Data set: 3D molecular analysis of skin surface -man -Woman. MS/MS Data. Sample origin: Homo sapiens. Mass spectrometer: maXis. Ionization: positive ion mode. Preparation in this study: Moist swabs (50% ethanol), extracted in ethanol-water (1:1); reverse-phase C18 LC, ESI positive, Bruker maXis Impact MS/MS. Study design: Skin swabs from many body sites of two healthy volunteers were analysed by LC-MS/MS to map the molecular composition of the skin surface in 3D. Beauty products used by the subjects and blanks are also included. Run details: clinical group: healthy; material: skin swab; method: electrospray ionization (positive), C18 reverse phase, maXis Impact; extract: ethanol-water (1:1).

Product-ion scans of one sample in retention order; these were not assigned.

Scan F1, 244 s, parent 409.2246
407.2220	74
395.2693	83
391.1222	85
369.3748	97
368.3926	67
364.1197	69
351.2080	71
350.1460	72
349.2715	72
349.1636	69
325.1610	71
321.2188	65
287.0695	90
209.1545	67
208.1743	90
169.1237	90
151.0363	65
91.0279	100

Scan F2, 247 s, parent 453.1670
451.2709	100
451.2230	34
450.2133	22
437.2942	22
381.2094	23
379.1219	19
374.9797	22
374.3095	20
345.0779	23
335.1809	59
291.1025	26
235.0969	19
225.1143	27
220.9960	22
199.0348	19
181.0578	23
168.0747	23
163.8985	22

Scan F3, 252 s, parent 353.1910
353.1873	56
351.2863	75
351.2005	79
343.7263	58
335.2484	100
329.1815	46
319.1819	53
301.2148	68
291.1908	54
286.1161	86
279.0680	56
275.1657	82
235.1823	53
203.1603	65
195.0710	65
123.0493	67
99.0494	67
84.0624	93

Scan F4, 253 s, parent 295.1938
293.2434	31
291.7038	21
277.2184	35
277.1068	19
275.2615	15
257.2437	18
248.1647	19
206.9101	18
199.1583	18
177.0875	20
171.1248	17
167.1086	17
160.1365	100
151.1072	20
135.0170	19
132.9349	14
122.1130	22
94.0812	19

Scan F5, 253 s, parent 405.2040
403.2135	11
388.2393	32
387.2370	100
369.2232	21
356.1260	16
349.0483	11
315.1419	12
313.2020	12
295.2354	13
287.0257	13
285.1767	24
258.1343	12
246.1499	16
245.1431	16
217.1493	27
125.0973	14
102.0423	14
97.1025	19

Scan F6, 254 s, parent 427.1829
425.2426	100
417.1577	35
413.2407	43
386.1127	35
377.2605	40
369.1797	35
317.1800	49
293.1739	39
271.1664	42
268.8253	43
255.2387	41
237.0751	42
223.0656	36
187.9855	41
184.2095	37
182.0955	34
133.1024	43
99.0475	35

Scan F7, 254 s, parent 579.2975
577.2227	96
544.2596	98
531.6687	94
502.1998	98
466.6633	98
465.3015	83
426.1636	85
403.2415	81
363.2202	92
355.1196	100
351.1259	96
340.9538	90
331.0254	83
287.0324	79
283.1484	90
259.1360	90
249.0432	87
193.0585	85

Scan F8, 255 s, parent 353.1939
351.2609	54
351.2167	80
351.1783	75
333.2014	64
324.1859	42
323.8993	32
322.3076	34
304.1091	100
293.2319	85
279.2477	27
241.1400	58
233.1210	64
205.1308	95
197.1220	92
167.1036	85
130.9350	78
125.0618	49
100.9598	63

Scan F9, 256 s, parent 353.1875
351.2239	99
351.1732	100
344.1177	49
336.2342	48
317.1766	66
292.0847	59
285.2755	55
285.0638	48
261.0263	58
246.8969	49
240.0905	52
226.9611	66
205.9981	53
204.0179	82
165.9045	55
153.0902	58
140.9847	51
139.0328	60

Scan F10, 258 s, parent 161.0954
146.0831	100
144.9939	20
142.9286	8
132.1010	55
103.0639	75
97.9750	56
91.0829	72

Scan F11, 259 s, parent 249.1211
232.0708	62
231.1744	100
230.1770	53
224.9419	49
209.0768	38
204.9597	85
192.0975	60
181.0551	28
135.0055	58
81.0898	75

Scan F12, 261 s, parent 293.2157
277.1863	16
276.1809	15
275.1230	19
273.2152	16
207.1392	18
205.1108	26
160.1700	23
160.1339	100
150.1134	32
123.1134	22
123.0471	17
110.0072	20
100.0740	22
85.0541	18

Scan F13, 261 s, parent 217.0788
203.8985	64
200.1397	82
199.1275	71
170.1917	55
131.0944	100
101.1038	64
100.9878	75

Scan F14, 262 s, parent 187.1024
185.1141	77
178.9646	42
176.0985	58
172.9753	68
170.1007	59
170.0150	100
167.0160	52
166.1095	55
163.1223	63
163.1046	49
153.0926	44
147.9682	47
145.9299	48
145.1035	56
141.0909	51
128.9863	60
123.0824	52
87.9410	64

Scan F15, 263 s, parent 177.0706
175.1281	43
161.0602	43
160.0844	41
158.9615	35
158.1225	100
158.0840	35
158.0216	53
147.1174	41
147.0595	46
140.1118	46
131.0056	49
129.1152	50
120.1114	43
119.0952	57
116.9808	34
111.1091	56
93.1302	39
78.1127	49

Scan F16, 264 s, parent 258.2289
256.2622	69
246.0782	57
245.0772	43
243.1589	63
240.2446	58
236.0944	63
210.0650	51
209.0580	100
207.0275	85
198.1123	69
196.9712	65
185.1317	82
178.1457	83
153.1296	58
145.0659	55
109.8966	9
97.0711	72

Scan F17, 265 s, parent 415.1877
413.3461	54
413.2975	67
413.2624	72
413.1276	56
398.2220	72
371.7154	61
355.1647	49
339.2145	49
331.2211	100
327.9661	58
324.9387	93
311.1734	77
295.0544	61
283.1630	58
228.1317	49
214.0465	72
143.0715	70
109.0659	72

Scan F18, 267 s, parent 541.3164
522.5816	53
519.5065	41
518.9976	53
513.6539	43
510.0052	100
506.2662	40
489.5136	56
429.4730	48
409.1089	41
404.1252	57
370.1976	53
331.1595	48
291.7548	54
258.9503	67
227.1319	51
192.0755	43
149.0789	43
144.1255	48

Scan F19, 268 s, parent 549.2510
538.5043	76
508.6554	65
466.2636	65
458.2587	72
449.0192	65
357.1813	88
331.1485	71
329.0371	78
309.8338	87
294.0843	71
224.9628	93
210.1197	69
202.1151	76
177.1219	79
155.8576	68
152.0823	65
133.0922	100
121.0663	72

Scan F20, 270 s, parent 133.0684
131.0624	87
118.0593	96
115.0880	60
114.1081	67
113.9636	71
111.9714	100
97.9927	69
97.1181	94
95.0292	94

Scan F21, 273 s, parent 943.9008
926.3068	98
902.1436	96
855.2639	100
813.2459	83
743.9005	96
741.2976	79
721.5041	77
659.2267	83
629.0970	79
627.2965	98
541.6574	79
417.0919	77
409.1081	98
392.8393	77
329.1593	83
288.0679	79
193.1162	75
175.0435	94

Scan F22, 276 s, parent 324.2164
321.0900	60
303.2833	53
291.1905	46
289.1904	43
286.3246	45
285.3186	61
285.2795	100
282.0408	40
277.0932	98
268.2771	42
267.2597	86
264.1667	43
229.2207	52
228.9857	54
222.1331	46
195.0708	42
192.0559	54
187.9361	51

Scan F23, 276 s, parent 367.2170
367.2139	88
365.2356	100
365.1718	36
365.1301	81
304.0809	61
291.1327	72
244.0686	89
221.1229	63
126.1588	9

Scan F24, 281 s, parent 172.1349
149.0229	80
140.0597	91
132.0071	91
129.9802	73
125.1328	96
114.9791	71
82.1179	100

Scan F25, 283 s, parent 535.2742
533.3034	100
533.2681	45
503.9346	27
477.1795	26
446.2140	26
409.0111	23
381.9196	26
363.1207	24
361.2234	23
343.1574	28
333.2113	28
329.1698	23
297.0804	32
291.1798	26
283.8244	30
278.9409	23
209.0820	31
181.1001	34

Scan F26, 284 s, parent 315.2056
313.2258	62
313.1994	100
312.1209	75
298.1721	57
297.2245	26
291.0270	65
284.1195	66
227.0083	53
223.1541	41
221.0367	50
170.0977	60

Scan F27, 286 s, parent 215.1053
203.0748	61
183.0011	46
177.0262	57
171.9897	72
162.0943	100
156.0685	80
105.0504	98

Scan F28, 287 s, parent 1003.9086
1000.3781	28
995.1421	21
956.1221	36
944.9771	25
943.9909	100
916.2796	22
893.5269	24
883.2480	21
848.2593	21
843.5596	20
773.6633	24
709.1136	23
644.9625	28
633.1760	23
598.1960	23
550.8612	22
359.2218	22
135.0074	26

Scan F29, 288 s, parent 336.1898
336.1895	89
334.2730	75
334.1511	87
334.0002	75
329.1953	89
327.8211	59
320.2380	100
309.1085	87
299.0595	66
298.1105	61
295.1220	89
293.2244	32
293.1664	75
278.0644	63
249.0490	79
193.9993	75
175.0724	70

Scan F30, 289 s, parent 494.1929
492.3152	100
462.2706	52
459.2762	49
456.9890	70
453.2828	58
452.2158	59
407.2062	64
389.1834	55
383.2626	61
365.1941	52
362.9956	84
346.8648	70
315.0104	55
231.1435	55
223.0977	52
183.1034	77
165.0950	49
144.9385	61
